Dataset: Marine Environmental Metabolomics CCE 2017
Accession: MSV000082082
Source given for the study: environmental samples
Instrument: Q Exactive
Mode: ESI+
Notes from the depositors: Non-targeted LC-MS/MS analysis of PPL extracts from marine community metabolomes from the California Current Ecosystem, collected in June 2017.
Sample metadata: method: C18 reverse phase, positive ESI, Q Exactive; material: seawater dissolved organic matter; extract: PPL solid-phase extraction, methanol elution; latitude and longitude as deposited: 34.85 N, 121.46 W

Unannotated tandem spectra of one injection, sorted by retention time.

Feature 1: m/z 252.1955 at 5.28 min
81.070:0.064 | 93.070:0.072 | 95.086:0.066 |
105.070:0.089 | 107.086:0.127 | 119.086:0.096 |
121.101:0.085 | 124.076:0.047 | 124.112:0.034 |
133.101:0.107 | 147.117:0.060 | 157.101:0.036 |
159.117:0.038 | 161.096:0.127 | 161.133:0.177 |
175.112:0.049 | 175.149:0.051 | 179.107:0.038 |
189.164:0.031 | 192.101:0.070 | 199.149:0.037 |
206.120:0.048 | 217.159:0.056 | 234.113:0.119 |
234.148:0.041 | 235.039:0.048 | 235.169:0.080 |
252.196:1.000

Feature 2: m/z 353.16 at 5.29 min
145.101:0.257 | 157.101:0.247 | 159.117:0.234 |
161.096:0.295 | 171.117:0.229 | 173.096:0.283 |
187.112:0.325 | 201.091:0.278 | 201.128:0.319 |
203.107:0.225 | 215.107:0.312 | 217.122:0.252 |
229.122:0.389 | 233.117:0.230 | 243.138:0.529 |
247.132:0.321 | 261.148:0.281 | 271.133:0.550 |
275.128:0.414 | 289.108:0.273 | 289.143:0.917 |
293.139:0.269 | 299.128:0.327 | 307.154:0.539 |
317.139:0.883 | 335.112:0.305 | 335.149:0.987 |
353.160:1.000

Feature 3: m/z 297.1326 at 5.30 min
83.049:0.214 | 97.065:0.169 | 105.070:0.125 |
107.086:0.147 | 109.065:0.134 | 109.101:0.162 |
119.086:0.140 | 133.101:0.135 | 137.060:0.217 |
145.101:0.177 | 147.117:0.131 | 149.096:0.135 |
159.117:0.200 | 173.096:0.185 | 177.091:0.141 |
187.112:0.258 | 189.127:0.139 | 191.107:0.284 |
205.086:0.123 | 205.123:0.528 | 215.107:0.292 |
219.102:0.238 | 233.117:1.000 | 237.111:0.130 |
251.127:0.844 | 261.111:0.249 | 279.122:0.520 |
297.132:0.427

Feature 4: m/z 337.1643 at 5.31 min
145.101:0.248 | 157.101:0.246 | 159.117:0.266 |
164.071:0.235 | 171.117:0.225 | 173.096:0.284 |
175.112:0.291 | 187.112:0.235 | 199.112:0.206 |
203.107:0.211 | 213.128:0.349 | 217.122:0.239 |
227.143:0.244 | 231.102:0.231 | 231.138:0.333 |
245.117:0.271 | 245.153:0.243 | 255.138:0.457 |
259.133:0.329 | 273.113:0.277 | 273.149:0.610 |
283.133:0.198 | 291.123:0.331 | 291.160:0.302 |
301.143:0.543 | 319.118:0.356 | 319.154:0.708 |
337.165:1.000

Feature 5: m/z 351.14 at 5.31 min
107.085:0.180 | 145.101:0.208 | 157.101:0.182 |
159.117:0.200 | 171.117:0.249 | 187.111:0.175 |
199.112:0.262 | 213.127:0.208 | 217.122:0.253 |
227.107:0.257 | 227.143:0.181 | 229.122:0.189 |
231.138:0.219 | 241.123:0.292 | 243.139:0.187 |
245.117:0.264 | 259.133:0.342 | 269.117:0.290 |
269.153:0.219 | 273.112:0.185 | 287.128:0.546 |
287.164:0.308 | 305.138:0.465 | 315.122:0.342 |
315.159:0.377 | 333.133:0.564 | 333.170:0.415 |
351.143:1.000

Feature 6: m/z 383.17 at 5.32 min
83.049:0.371 | 95.086:0.389 | 105.070:0.576 |
119.086:0.496 | 123.080:0.356 | 145.101:0.431 |
187.112:0.421 | 189.091:0.355 | 203.107:0.403 |
217.123:0.369 | 231.101:0.371 | 231.138:0.359 |
255.138:0.427 | 259.133:0.450 | 273.148:0.620 |
283.132:0.366 | 287.128:0.472 | 291.123:0.354 |
301.108:0.359 | 301.143:0.862 | 305.137:0.415 |
319.118:0.371 | 319.154:1.000 | 329.139:0.615 |
337.164:0.396 | 347.150:0.981 | 365.160:0.959 |
383.164:0.405

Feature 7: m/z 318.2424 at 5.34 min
81.070:0.017 | 95.086:0.018 | 109.065:0.013 |
119.085:0.018 | 121.101:0.016 | 147.117:0.013 |
159.117:0.018 | 161.133:0.024 | 165.091:0.013 |
173.133:0.030 | 191.107:0.013 | 201.164:0.023 |
219.138:0.016 | 221.154:0.042 | 229.195:0.056 |
241.107:0.014 | 241.195:0.015 | 255.122:0.015 |
271.205:0.017 | 272.131:0.023 | 272.167:0.013 |
283.117:0.015 | 289.216:0.125 | 300.124:0.029 |
300.163:0.024 | 300.230:0.013 | 301.215:0.017 |
318.242:1.000

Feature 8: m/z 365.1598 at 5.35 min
107.086:0.188 | 145.101:0.176 | 157.101:0.217 |
159.117:0.207 | 171.117:0.205 | 173.096:0.192 |
199.112:0.208 | 213.127:0.248 | 217.122:0.197 |
227.107:0.181 | 227.143:0.218 | 229.122:0.174 |
231.138:0.196 | 241.123:0.288 | 245.117:0.176 |
255.138:0.354 | 257.154:0.211 | 259.133:0.295 |
273.149:0.317 | 283.133:0.374 | 287.128:0.220 |
301.143:0.687 | 319.154:0.474 | 329.138:0.514 |
329.175:0.173 | 347.150:0.677 | 347.187:0.174 |
365.160:1.000

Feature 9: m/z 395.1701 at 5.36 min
109.065:0.239 | 157.101:0.219 | 173.096:0.268 |
187.112:0.229 | 199.112:0.232 | 215.108:0.228 |
225.128:0.230 | 227.106:0.218 | 229.123:0.279 |
243.138:0.372 | 257.118:0.218 | 257.154:0.208 |
267.138:0.262 | 271.133:0.364 | 285.149:0.478 |
289.143:0.245 | 295.132:0.228 | 303.122:0.208 |
303.159:0.310 | 313.143:0.585 | 317.139:0.300 |
331.118:0.281 | 331.154:0.813 | 341.139:0.288 |
349.166:0.357 | 359.149:0.709 | 377.160:1.000 |
395.170:0.909

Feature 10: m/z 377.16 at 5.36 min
105.070:0.108 | 157.101:0.154 | 171.116:0.118 |
187.112:0.106 | 197.132:0.159 | 211.112:0.147 |
225.127:0.157 | 229.122:0.107 | 241.123:0.112 |
243.138:0.133 | 253.123:0.140 | 257.153:0.123 |
267.137:0.158 | 269.154:0.134 | 271.133:0.156 |
285.113:0.109 | 285.148:0.233 | 295.132:0.159 |
313.143:0.358 | 313.180:0.124 | 315.158:0.114 |
317.139:0.129 | 331.154:0.301 | 341.139:0.228 |
341.176:0.115 | 359.150:0.449 | 359.188:0.151 |
377.160:1.000

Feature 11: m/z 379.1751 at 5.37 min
119.086:0.205 | 157.101:0.250 | 171.117:0.217 |
173.096:0.206 | 187.112:0.226 | 189.091:0.203 |
213.127:0.212 | 227.143:0.222 | 229.122:0.213 |
241.122:0.267 | 243.138:0.234 | 255.138:0.296 |
269.117:0.277 | 269.154:0.321 | 287.128:0.286 |
287.164:0.257 | 297.148:0.421 | 301.144:0.279 |
315.123:0.440 | 315.159:0.665 | 319.155:0.216 |
333.133:0.390 | 333.171:0.374 | 343.118:0.246 |
343.155:0.465 | 361.128:0.510 | 361.166:0.686 |
379.176:1.000

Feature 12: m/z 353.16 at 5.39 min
109.065:0.202 | 119.085:0.206 | 133.102:0.226 |
145.101:0.215 | 157.102:0.203 | 159.117:0.259 |
171.117:0.262 | 173.096:0.253 | 187.112:0.267 |
189.091:0.208 | 201.128:0.312 | 215.107:0.302 |
229.122:0.422 | 243.138:0.520 | 245.154:0.251 |
247.133:0.201 | 257.117:0.250 | 261.110:0.212 |
261.149:0.296 | 271.133:0.492 | 275.128:0.249 |
289.143:0.812 | 293.138:0.291 | 299.127:0.220 |
307.154:0.479 | 317.138:0.642 | 335.149:0.880 |
353.159:1.000

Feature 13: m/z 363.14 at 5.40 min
119.086:0.129 | 157.102:0.135 | 159.117:0.130 |
171.117:0.176 | 183.117:0.162 | 197.133:0.145 |
211.113:0.157 | 213.127:0.127 | 225.127:0.168 |
229.122:0.174 | 243.138:0.195 | 253.122:0.172 |
257.117:0.181 | 257.153:0.183 | 271.133:0.231 |
271.169:0.153 | 281.153:0.181 | 299.128:0.323 |
299.164:0.287 | 301.151:0.170 | 317.139:0.353 |
317.175:0.209 | 319.164:0.180 | 327.122:0.185 |
327.160:0.310 | 345.133:0.365 | 345.173:0.402 |
363.143:1.000

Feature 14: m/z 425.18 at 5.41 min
107.086:0.387 | 109.065:0.440 | 133.101:0.384 |
135.080:0.343 | 145.102:0.349 | 161.096:0.333 |
187.111:0.399 | 229.123:0.359 | 241.123:0.346 |
269.154:0.332 | 283.132:0.380 | 287.127:0.352 |
297.148:0.466 | 299.164:0.345 | 301.143:0.551 |
311.127:0.336 | 315.122:0.379 | 315.159:0.590 |
325.143:0.369 | 329.138:0.388 | 343.155:0.881 |
347.149:0.442 | 361.166:0.872 | 371.149:0.565 |
379.180:0.334 | 389.161:0.810 | 407.175:1.000 |
425.179:0.638

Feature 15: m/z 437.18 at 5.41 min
97.065:0.195 | 107.085:0.209 | 109.065:0.278 |
135.081:0.221 | 161.096:0.206 | 187.111:0.203 |
199.112:0.210 | 215.107:0.196 | 227.107:0.200 |
241.123:0.216 | 253.124:0.213 | 281.153:0.203 |
295.132:0.213 | 299.128:0.224 | 309.148:0.266 |
313.143:0.322 | 327.123:0.192 | 327.159:0.337 |
331.155:0.193 | 345.171:0.217 | 355.155:0.436 |
359.149:0.217 | 373.166:0.479 | 383.148:0.279 |
391.178:0.313 | 401.156:0.544 | 419.171:0.665 |
437.185:1.000

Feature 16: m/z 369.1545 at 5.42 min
119.086:0.366 | 145.102:0.371 | 157.101:0.366 |
159.117:0.366 | 161.096:0.396 | 171.117:0.405 |
173.096:0.361 | 175.112:0.365 | 203.107:0.469 |
213.127:0.372 | 217.123:0.464 | 231.138:0.468 |
241.123:0.385 | 245.117:0.672 | 259.132:0.631 |
263.127:0.381 | 273.112:0.438 | 277.144:0.516 |
287.128:0.882 | 287.164:0.380 | 291.122:0.375 |
305.138:0.963 | 315.121:0.350 | 315.159:0.415 |
323.150:0.542 | 333.133:0.976 | 333.169:0.478 |
351.145:1.000

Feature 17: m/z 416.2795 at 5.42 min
93.070:0.018 | 95.049:0.020 | 107.086:0.023 |
109.101:0.019 | 119.085:0.025 | 123.080:0.019 |
135.080:0.017 | 138.128:0.035 | 162.128:0.024 |
176.143:0.021 | 177.151:0.033 | 178.160:0.032 |
188.143:0.029 | 190.159:0.151 | 218.191:0.019 |
274.216:0.193 | 275.127:0.018 | 317.138:0.021 |
335.148:0.036 | 345.134:0.021 | 353.160:0.036 |
363.144:0.035 | 380.261:0.036 | 381.155:0.051 |
384.219:0.034 | 398.270:0.354 | 399.160:0.024 |
416.285:1.000

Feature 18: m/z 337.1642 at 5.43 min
109.065:0.234 | 145.101:0.265 | 157.101:0.275 |
159.117:0.290 | 161.096:0.207 | 171.117:0.214 |
173.096:0.208 | 185.133:0.213 | 187.112:0.222 |
199.112:0.212 | 203.107:0.263 | 213.128:0.285 |
217.122:0.305 | 227.143:0.223 | 231.102:0.255 |
231.138:0.383 | 245.117:0.368 | 245.154:0.311 |
255.138:0.368 | 259.133:0.292 | 273.113:0.324 |
273.148:0.584 | 291.122:0.355 | 291.159:0.420 |
301.143:0.566 | 319.118:0.485 | 319.154:0.789 |
337.164:1.000

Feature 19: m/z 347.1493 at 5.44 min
107.086:0.107 | 109.065:0.110 | 119.086:0.146 |
157.102:0.167 | 159.117:0.134 | 169.101:0.113 |
171.116:0.131 | 185.096:0.129 | 197.133:0.112 |
199.112:0.116 | 211.149:0.106 | 213.127:0.129 |
227.107:0.148 | 227.143:0.127 | 237.128:0.135 |
241.122:0.150 | 255.138:0.260 | 269.118:0.108 |
283.133:0.203 | 283.169:0.141 | 287.129:0.107 |
301.143:0.384 | 301.180:0.142 | 311.127:0.154 |
311.164:0.141 | 329.139:0.315 | 329.176:0.215 |
347.149:1.000

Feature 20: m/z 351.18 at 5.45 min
107.086:0.326 | 119.086:0.323 | 157.102:0.391 |
159.117:0.346 | 171.117:0.362 | 187.112:0.337 |
199.112:0.406 | 203.107:0.367 | 213.127:0.412 |
217.122:0.375 | 227.107:0.386 | 231.138:0.317 |
241.122:0.579 | 243.138:0.379 | 245.117:0.491 |
259.132:0.656 | 269.117:0.385 | 269.153:0.419 |
273.112:0.313 | 287.128:0.932 | 287.164:0.644 |
291.123:0.314 | 305.138:0.885 | 315.122:0.447 |
315.159:0.606 | 333.133:1.000 | 333.170:0.735 |
351.181:0.876

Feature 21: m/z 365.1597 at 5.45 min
135.081:0.215 | 157.101:0.199 | 159.117:0.207 |
171.117:0.260 | 173.096:0.209 | 185.133:0.216 |
187.112:0.198 | 199.112:0.206 | 213.128:0.253 |
217.123:0.223 | 227.107:0.242 | 227.143:0.204 |
229.122:0.198 | 241.123:0.329 | 255.138:0.438 |
257.153:0.233 | 259.132:0.330 | 273.148:0.375 |
283.133:0.417 | 287.128:0.227 | 301.143:0.697 |
305.138:0.291 | 319.155:0.544 | 329.138:0.449 |
329.175:0.246 | 347.150:0.802 | 347.187:0.308 |
365.160:1.000

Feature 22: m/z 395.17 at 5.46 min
157.101:0.236 | 161.096:0.265 | 171.117:0.237 |
173.096:0.258 | 187.112:0.240 | 203.106:0.280 |
215.108:0.272 | 225.128:0.254 | 229.123:0.320 |
243.138:0.354 | 253.123:0.257 | 257.119:0.254 |
257.153:0.282 | 267.138:0.339 | 271.133:0.397 |
285.148:0.469 | 289.144:0.277 | 295.132:0.278 |
299.127:0.286 | 303.159:0.320 | 313.143:0.663 |
317.138:0.383 | 331.154:0.758 | 341.139:0.278 |
349.166:0.411 | 359.149:0.744 | 377.160:0.811 |
395.170:1.000

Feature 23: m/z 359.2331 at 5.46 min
85.040:0.070 | 93.070:0.049 | 95.086:0.039 |
97.040:0.048 | 105.070:0.065 | 107.086:0.137 |
119.086:0.040 | 121.101:0.044 | 122.097:0.101 |
133.101:0.180 | 135.080:0.136 | 143.086:0.041 |
146.096:0.059 | 149.096:0.245 | 160.112:0.061 |
161.096:0.162 | 164.107:0.156 | 176.107:0.112 |
178.123:0.078 | 188.107:0.064 | 196.133:0.104 |
205.134:0.643 | 233.130:0.040 | 251.140:0.045 |
313.142:0.050 | 341.140:0.054 | 341.220:0.044 |
359.234:1.000

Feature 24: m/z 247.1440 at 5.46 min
105.070:0.057 | 107.086:0.027 | 119.086:0.025 |
131.086:0.071 | 133.101:0.030 | 145.101:0.045 |
157.102:0.045 | 159.117:0.165 | 160.076:0.034 |
161.084:0.065 | 161.096:0.035 | 173.083:0.037 |
173.097:0.029 | 173.133:0.033 | 174.091:0.092 |
174.128:0.051 | 176.107:0.675 | 185.096:0.026 |
185.133:0.033 | 187.112:0.144 | 187.148:0.067 |
188.107:0.054 | 201.126:0.056 | 202.123:1.000 |
204.139:0.046 | 229.123:0.029 | 230.118:0.486 |
247.146:0.590

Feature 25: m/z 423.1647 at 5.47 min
119.086:0.182 | 159.117:0.187 | 171.117:0.211 |
173.097:0.186 | 201.091:0.172 | 211.112:0.175 |
229.123:0.170 | 271.133:0.215 | 295.133:0.185 |
297.149:0.171 | 299.133:0.218 | 299.163:0.207 |
313.143:0.317 | 323.163:0.183 | 327.123:0.169 |
331.154:0.256 | 341.139:0.381 | 341.176:0.284 |
345.134:0.170 | 359.150:0.458 | 359.187:0.228 |
369.129:0.176 | 377.160:0.298 | 387.137:0.367 |
387.188:0.328 | 405.149:0.573 | 405.197:0.201 |
423.159:1.000

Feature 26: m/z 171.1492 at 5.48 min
83.086:0.113 | 89.071:0.699 | 171.149:1.000

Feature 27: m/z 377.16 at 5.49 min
119.085:0.114 | 135.081:0.101 | 157.102:0.132 |
159.081:0.103 | 173.096:0.105 | 183.117:0.115 |
197.133:0.102 | 199.112:0.104 | 225.128:0.126 |
229.122:0.131 | 239.144:0.124 | 241.122:0.103 |
243.138:0.107 | 253.122:0.107 | 267.138:0.124 |
271.133:0.166 | 285.149:0.192 | 295.133:0.160 |
299.128:0.110 | 313.143:0.364 | 313.180:0.144 |
317.139:0.125 | 331.155:0.278 | 341.139:0.234 |
341.176:0.146 | 359.150:0.470 | 359.189:0.164 |
377.159:1.000

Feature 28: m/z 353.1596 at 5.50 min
109.065:0.261 | 119.086:0.272 | 145.102:0.270 |
157.102:0.290 | 159.117:0.369 | 161.096:0.258 |
171.117:0.303 | 187.111:0.326 | 189.091:0.321 |
201.128:0.324 | 215.107:0.292 | 217.123:0.269 |
229.122:0.420 | 243.138:0.569 | 245.154:0.259 |
247.132:0.364 | 261.111:0.282 | 261.149:0.356 |
271.133:0.583 | 275.128:0.418 | 289.143:1.000 |
293.139:0.297 | 299.127:0.318 | 307.154:0.577 |
317.139:0.834 | 317.175:0.263 | 335.149:0.962 |
353.160:0.947

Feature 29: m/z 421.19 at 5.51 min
95.086:0.150 | 107.086:0.165 | 109.065:0.146 |
119.086:0.144 | 123.081:0.138 | 171.117:0.149 |
173.096:0.138 | 211.112:0.140 | 255.139:0.147 |
269.153:0.172 | 279.138:0.137 | 283.133:0.141 |
293.153:0.151 | 297.148:0.191 | 311.164:0.230 |
315.159:0.141 | 329.139:0.161 | 329.175:0.139 |
339.160:0.291 | 343.156:0.161 | 357.133:0.185 |
357.170:0.396 | 375.141:0.168 | 375.183:0.189 |
385.167:0.291 | 403.137:0.216 | 403.181:0.433 |
421.190:1.000

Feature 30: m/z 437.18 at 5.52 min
107.086:0.244 | 109.065:0.272 | 123.080:0.303 |
199.112:0.225 | 225.129:0.224 | 241.122:0.228 |
253.123:0.266 | 255.139:0.240 | 267.139:0.254 |
281.154:0.232 | 285.148:0.339 | 295.132:0.244 |
299.128:0.233 | 309.148:0.302 | 313.144:0.354 |
327.159:0.364 | 331.154:0.267 | 341.141:0.241 |
355.155:0.514 | 355.192:0.222 | 359.151:0.246 |
373.127:0.235 | 373.166:0.532 | 383.146:0.270 |
391.181:0.301 | 401.159:0.513 | 419.172:0.766 |
437.186:1.000

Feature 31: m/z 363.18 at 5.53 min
157.102:0.265 | 171.117:0.192 | 183.117:0.209 |
211.112:0.204 | 211.148:0.183 | 215.108:0.196 |
225.128:0.201 | 229.123:0.238 | 239.143:0.202 |
243.138:0.217 | 253.123:0.239 | 255.139:0.211 |
257.117:0.217 | 257.153:0.224 | 271.133:0.356 |
271.169:0.220 | 281.153:0.213 | 289.144:0.182 |
299.128:0.435 | 299.164:0.427 | 303.124:0.200 |
317.139:0.437 | 317.175:0.370 | 327.123:0.250 |
327.160:0.379 | 345.134:0.586 | 345.172:0.584 |
363.183:1.000

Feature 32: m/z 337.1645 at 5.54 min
145.101:0.228 | 157.101:0.245 | 159.117:0.260 |
171.117:0.207 | 173.097:0.270 | 175.112:0.209 |
185.133:0.239 | 187.112:0.227 | 199.112:0.197 |
201.128:0.203 | 203.107:0.227 | 213.128:0.247 |
217.122:0.250 | 227.143:0.236 | 231.102:0.208 |
231.138:0.331 | 245.117:0.250 | 245.154:0.324 |
255.138:0.361 | 259.133:0.268 | 273.113:0.250 |
273.149:0.598 | 291.123:0.244 | 291.159:0.392 |
301.143:0.430 | 319.118:0.368 | 319.154:0.835 |
337.165:1.000

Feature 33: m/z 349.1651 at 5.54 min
109.065:0.169 | 119.086:0.176 | 145.101:0.184 |
157.101:0.181 | 161.096:0.159 | 171.117:0.195 |
173.096:0.180 | 187.112:0.195 | 197.133:0.188 |
211.113:0.196 | 215.108:0.202 | 225.128:0.197 |
229.122:0.187 | 239.143:0.212 | 243.139:0.272 |
257.116:0.182 | 257.154:0.272 | 267.138:0.248 |
271.133:0.234 | 285.113:0.180 | 285.149:0.521 |
303.123:0.234 | 303.159:0.456 | 313.143:0.378 |
331.118:0.287 | 331.155:0.637 | 331.192:0.186 |
349.166:1.000

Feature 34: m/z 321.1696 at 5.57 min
109.065:0.207 | 119.086:0.263 | 121.101:0.406 |
133.102:0.176 | 145.102:0.217 | 157.102:0.262 |
159.117:0.231 | 161.096:0.184 | 171.117:0.247 |
173.096:0.193 | 187.112:0.268 | 201.091:0.175 |
201.128:0.241 | 203.107:0.184 | 215.108:0.240 |
215.143:0.294 | 229.123:0.360 | 229.159:0.210 |
243.138:0.239 | 257.118:0.345 | 257.154:0.641 |
261.148:0.247 | 275.128:0.400 | 275.164:0.410 |
285.149:0.427 | 303.124:0.410 | 303.159:1.000 |
321.170:0.973

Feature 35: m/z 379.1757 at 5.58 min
119.086:0.207 | 171.117:0.209 | 187.112:0.195 |
199.112:0.191 | 213.128:0.193 | 227.108:0.201 |
227.143:0.215 | 229.122:0.217 | 241.123:0.267 |
255.138:0.270 | 259.133:0.180 | 269.120:0.192 |
269.153:0.323 | 273.147:0.206 | 287.128:0.241 |
287.164:0.216 | 297.148:0.428 | 301.143:0.220 |
315.123:0.323 | 315.159:0.649 | 319.156:0.183 |
325.144:0.206 | 333.133:0.341 | 333.170:0.311 |
343.155:0.527 | 361.128:0.415 | 361.166:0.682 |
379.176:1.000

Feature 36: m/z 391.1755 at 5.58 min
107.086:0.113 | 119.086:0.118 | 149.024:1.000 |
157.102:0.114 | 173.096:0.118 | 209.133:0.113 |
211.113:0.113 | 213.127:0.114 | 225.128:0.137 |
239.144:0.123 | 267.138:0.165 | 271.133:0.154 |
281.118:0.121 | 281.154:0.149 | 285.148:0.185 |
299.128:0.124 | 299.164:0.185 | 309.149:0.200 |
313.143:0.129 | 327.123:0.129 | 327.160:0.350 |
329.174:0.121 | 345.133:0.203 | 345.171:0.214 |
355.155:0.272 | 373.127:0.233 | 373.166:0.475 |
391.176:0.984

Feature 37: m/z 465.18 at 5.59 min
83.049:0.531 | 93.070:0.456 | 95.049:0.482 |
95.086:0.498 | 107.086:0.559 | 109.065:0.502 |
119.085:0.598 | 123.081:0.519 | 133.101:0.495 |
135.081:0.675 | 157.101:0.560 | 161.096:0.575 |
173.096:0.443 | 227.107:0.514 | 241.124:0.475 |
341.176:0.438 | 355.153:0.589 | 365.174:0.426 |
373.166:0.428 | 383.145:0.629 | 383.192:0.647 |
387.145:0.571 | 401.153:0.691 | 401.200:0.482 |
419.172:0.710 | 429.200:0.552 | 447.157:1.000 |
447.347:0.602

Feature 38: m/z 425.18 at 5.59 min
83.050:0.342 | 107.086:0.457 | 119.086:0.413 |
121.102:0.363 | 123.081:0.463 | 147.081:0.342 |
167.071:0.333 | 173.097:0.393 | 215.108:0.394 |
227.108:0.418 | 241.123:0.449 | 283.132:0.458 |
287.128:0.419 | 297.148:0.361 | 301.143:0.501 |
315.159:0.527 | 325.144:0.409 | 329.138:0.417 |
343.155:0.870 | 347.150:0.395 | 361.128:0.351 |
361.166:0.801 | 365.161:0.341 | 371.149:0.550 |
379.179:0.363 | 389.160:0.978 | 407.171:1.000 |
425.178:0.775

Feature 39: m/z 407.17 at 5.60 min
107.086:0.183 | 109.065:0.188 | 119.086:0.183 |
147.080:0.168 | 161.097:0.176 | 199.112:0.188 |
229.123:0.176 | 255.139:0.199 | 269.117:0.176 |
269.154:0.202 | 283.133:0.255 | 297.149:0.297 |
301.143:0.237 | 315.159:0.301 | 325.144:0.351 |
325.181:0.208 | 329.139:0.231 | 343.155:0.564 |
343.192:0.231 | 347.150:0.170 | 353.139:0.175 |
361.126:0.295 | 361.166:0.303 | 371.147:0.319 |
371.192:0.253 | 389.159:0.578 | 389.206:0.253 |
407.172:1.000

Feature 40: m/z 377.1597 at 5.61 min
107.086:0.096 | 109.065:0.095 | 119.085:0.089 |
145.101:0.087 | 157.101:0.106 | 169.101:0.091 |
183.117:0.092 | 211.112:0.095 | 215.107:0.091 |
225.128:0.135 | 239.144:0.094 | 243.137:0.108 |
253.124:0.109 | 267.138:0.174 | 271.133:0.159 |
285.149:0.202 | 295.133:0.126 | 295.169:0.088 |
299.128:0.103 | 313.143:0.306 | 313.180:0.097 |
317.139:0.136 | 331.154:0.308 | 341.139:0.186 |
341.177:0.126 | 359.149:0.385 | 359.188:0.157 |
377.159:1.000

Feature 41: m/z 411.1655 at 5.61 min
107.086:0.385 | 109.065:0.550 | 135.080:0.418 |
151.076:0.372 | 154.123:0.469 | 157.102:0.397 |
171.117:0.422 | 173.096:0.443 | 214.145:0.785 |
229.123:0.375 | 231.170:0.582 | 245.117:0.369 |
269.119:0.437 | 283.132:0.387 | 287.128:0.486 |
301.143:0.530 | 305.139:0.434 | 311.127:0.368 |
329.138:0.892 | 329.175:0.494 | 333.134:0.441 |
347.149:0.859 | 357.133:0.439 | 365.162:0.494 |
367.296:0.906 | 375.141:1.000 | 375.186:0.549 |
393.151:0.989

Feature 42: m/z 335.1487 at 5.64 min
109.065:0.126 | 133.102:0.113 | 145.102:0.135 |
157.101:0.151 | 159.117:0.149 | 171.118:0.139 |
173.097:0.133 | 173.133:0.113 | 183.117:0.117 |
185.132:0.118 | 197.133:0.135 | 201.128:0.149 |
211.112:0.139 | 215.107:0.132 | 225.129:0.155 |
229.122:0.244 | 243.138:0.266 | 253.122:0.131 |
257.117:0.173 | 271.133:0.362 | 271.169:0.160 |
275.129:0.126 | 289.144:0.354 | 299.128:0.173 |
299.164:0.164 | 317.139:0.494 | 317.176:0.292 |
335.148:1.000

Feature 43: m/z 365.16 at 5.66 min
107.085:0.230 | 119.086:0.253 | 135.081:0.300 |
145.101:0.215 | 157.101:0.219 | 171.117:0.301 |
173.097:0.223 | 213.128:0.271 | 227.108:0.238 |
227.142:0.238 | 229.122:0.228 | 241.123:0.336 |
245.118:0.224 | 255.138:0.365 | 257.154:0.226 |
259.132:0.305 | 273.149:0.481 | 283.133:0.448 |
287.128:0.272 | 301.143:0.763 | 301.180:0.229 |
305.138:0.213 | 319.155:0.531 | 329.138:0.535 |
329.175:0.315 | 347.150:0.802 | 347.187:0.341 |
365.160:1.000

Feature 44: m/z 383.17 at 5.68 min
119.086:0.281 | 123.081:0.288 | 133.101:0.339 |
157.101:0.282 | 159.117:0.283 | 173.097:0.329 |
187.112:0.307 | 199.112:0.284 | 203.107:0.302 |
213.128:0.280 | 217.122:0.384 | 231.101:0.296 |
241.124:0.288 | 245.117:0.315 | 245.155:0.281 |
255.138:0.310 | 259.133:0.553 | 273.148:0.563 |
283.133:0.364 | 287.128:0.293 | 301.143:0.706 |
305.138:0.448 | 319.155:0.809 | 329.138:0.420 |
337.167:0.354 | 347.149:0.813 | 365.160:1.000 |
383.166:0.412

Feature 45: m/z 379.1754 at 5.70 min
119.086:0.182 | 159.117:0.193 | 171.117:0.170 |
183.117:0.168 | 187.112:0.180 | 199.112:0.185 |
213.128:0.168 | 227.144:0.203 | 241.123:0.214 |
255.138:0.263 | 269.118:0.173 | 269.153:0.283 |
273.148:0.222 | 283.133:0.163 | 287.127:0.194 |
287.163:0.217 | 297.148:0.342 | 301.143:0.247 |
315.122:0.237 | 315.159:0.527 | 319.154:0.214 |
325.144:0.182 | 333.133:0.171 | 333.170:0.317 |
343.155:0.499 | 361.127:0.241 | 361.165:0.668 |
379.175:1.000

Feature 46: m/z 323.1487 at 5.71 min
95.049:0.236 | 107.086:0.247 | 109.065:0.267 |
119.086:0.277 | 133.101:0.249 | 135.080:0.213 |
145.102:0.227 | 157.102:0.290 | 159.117:0.316 |
161.097:0.232 | 171.117:0.342 | 173.133:0.265 |
175.112:0.288 | 187.112:0.233 | 189.127:0.238 |
203.107:0.233 | 213.128:0.257 | 217.122:0.424 |
231.138:0.501 | 241.122:0.355 | 245.117:0.312 |
259.133:0.742 | 277.144:0.560 | 287.128:0.450 |
287.164:0.371 | 305.138:0.706 | 305.175:0.476 |
323.148:1.000

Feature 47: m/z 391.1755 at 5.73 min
107.086:0.116 | 149.024:0.906 | 157.102:0.117 |
171.118:0.119 | 173.096:0.124 | 185.097:0.126 |
185.133:0.114 | 215.107:0.112 | 225.128:0.130 |
239.144:0.154 | 243.139:0.113 | 267.138:0.167 |
271.133:0.131 | 281.154:0.203 | 285.148:0.180 |
299.128:0.127 | 299.164:0.124 | 309.148:0.197 |
313.143:0.163 | 327.123:0.129 | 327.159:0.375 |
331.154:0.117 | 345.133:0.157 | 345.171:0.269 |
355.155:0.287 | 373.128:0.251 | 373.166:0.426 |
391.176:1.000

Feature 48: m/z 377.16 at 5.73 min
83.049:0.114 | 109.065:0.118 | 119.085:0.112 |
145.101:0.121 | 157.101:0.123 | 171.117:0.129 |
183.117:0.131 | 197.133:0.119 | 225.128:0.124 |
243.139:0.155 | 253.122:0.119 | 257.154:0.125 |
267.138:0.157 | 269.153:0.123 | 271.133:0.170 |
285.148:0.213 | 295.132:0.183 | 295.169:0.121 |
299.128:0.116 | 313.143:0.366 | 313.180:0.154 |
317.139:0.119 | 331.154:0.303 | 341.139:0.241 |
341.176:0.166 | 359.150:0.459 | 359.188:0.185 |
377.159:1.000

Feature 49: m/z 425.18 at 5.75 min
93.070:0.363 | 95.049:0.468 | 109.065:0.517 |
119.086:0.360 | 135.081:0.361 | 151.076:0.413 |
157.101:0.424 | 159.117:0.398 | 161.096:0.385 |
187.112:0.469 | 189.092:0.377 | 255.139:0.383 |
269.120:0.443 | 273.149:0.388 | 283.133:0.450 |
287.128:0.393 | 297.148:0.510 | 301.143:0.478 |
315.159:0.535 | 329.140:0.553 | 343.155:0.853 |
347.150:0.487 | 361.165:0.718 | 371.149:0.458 |
379.181:0.434 | 389.160:0.804 | 407.169:1.000 |
425.177:0.960

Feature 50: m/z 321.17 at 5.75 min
119.086:0.207 | 121.101:0.201 | 133.101:0.173 |
145.101:0.240 | 157.101:0.249 | 159.081:0.179 |
159.117:0.234 | 171.117:0.224 | 173.096:0.234 |
173.133:0.233 | 175.112:0.200 | 187.112:0.194 |
187.148:0.288 | 201.127:0.248 | 215.107:0.267 |
215.143:0.259 | 229.122:0.284 | 229.159:0.257 |
243.137:0.242 | 257.118:0.290 | 257.154:0.598 |
261.149:0.216 | 275.129:0.297 | 275.164:0.358 |
285.149:0.329 | 303.123:0.325 | 303.159:0.668 |
321.170:1.000

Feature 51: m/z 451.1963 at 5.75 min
95.049:0.390 | 107.086:0.413 | 109.065:0.472 |
119.086:0.459 | 135.080:0.397 | 161.096:0.428 |
173.096:0.413 | 191.107:0.391 | 211.112:0.394 |
241.123:0.429 | 250.145:0.438 | 268.155:0.726 |
269.158:0.949 | 281.153:0.386 | 313.143:0.482 |
327.159:0.528 | 341.174:0.449 | 351.161:0.439 |
369.171:0.615 | 387.141:0.457 | 387.184:0.818 |
405.193:0.387 | 415.178:0.766 | 433.147:0.506 |
433.194:0.607 | 433.272:0.574 | 447.347:0.502 |
451.200:1.000
